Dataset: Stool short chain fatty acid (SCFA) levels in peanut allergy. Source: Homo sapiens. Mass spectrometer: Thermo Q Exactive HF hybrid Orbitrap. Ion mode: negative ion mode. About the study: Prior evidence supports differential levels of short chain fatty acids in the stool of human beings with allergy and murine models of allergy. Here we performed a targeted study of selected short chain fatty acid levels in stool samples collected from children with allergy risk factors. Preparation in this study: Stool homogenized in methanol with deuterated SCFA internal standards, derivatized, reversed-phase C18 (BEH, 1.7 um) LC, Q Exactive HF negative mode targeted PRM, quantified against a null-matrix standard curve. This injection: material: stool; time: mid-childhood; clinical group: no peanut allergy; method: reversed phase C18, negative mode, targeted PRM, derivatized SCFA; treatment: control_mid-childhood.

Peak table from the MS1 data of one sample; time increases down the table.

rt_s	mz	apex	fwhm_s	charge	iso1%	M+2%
352	259.897	6.0e3	15	-	-	-
352	321.912	1.0e4	8	-	-	-
352	161.002	5.7e3	13	-	-	-
352	314.851	1.1e4	33	-	-	-
352	410.813	7.0e3	36	-	-	-
352	351.095	1.7e4	3	-	-	-
352	252.099	1.6e4	4	-	-	-
352	207.984	1.1e4	11	-	-	-
352	197.940	8.0e3	9	-	-	-
352	359.853	6.0e3	2	-	-	-
353	320.904	8.0e3	38	-	-	-
353	255.858	9.8e3	35	-	-	-
353	305.089	7.8e3	3	-	-	-
353	218.982	7.1e3	11	-	-	-
353	184.897	7.0e3	14	-	-	-
353	231.871	6.9e3	4	-	-	-
353	225.062	5.9e3	13	-	-	-
353	283.021	5.8e3	3	-	-	-
353	354.858	5.4e3	7	-	-	-
353	290.991	6.2e3	5	-	-	-
353	228.994	6.2e3	10	-	-	-
353	357.858	5.7e3	4	-	-	-
353	231.008	5.7e3	3	-	-	-
354	353.856	7.1e3	4	-	-	-
354	206.843	5.9e3	7	-	-	-
354	251.864	2.4e4	42	-	-	-
354	262.892	6.0e3	2	-	-	-
354	307.916	5.8e3	1	-	-	-
354	174.828	5.7e3	4	-	-	-
354	233.856	5.4e3	10	-	-	-
355	259.816	2.3e4	59	-	-	-
355	170.985	1.1e4	12	-	-	-
355	276.992	1.1e4	7	-	-	-
355	341.004	1.0e4	3	-	-	-
355	201.802	1.0e4	34	-	-	-
355	207.051	9.0e3	36	-	-	-
355	248.999	7.7e3	7	-	-	-
355	271.001	7.5e3	2	-	-	-
355	203.013	7.4e3	5	-	-	-
355	208.840	5.9e3	8	-	-	-
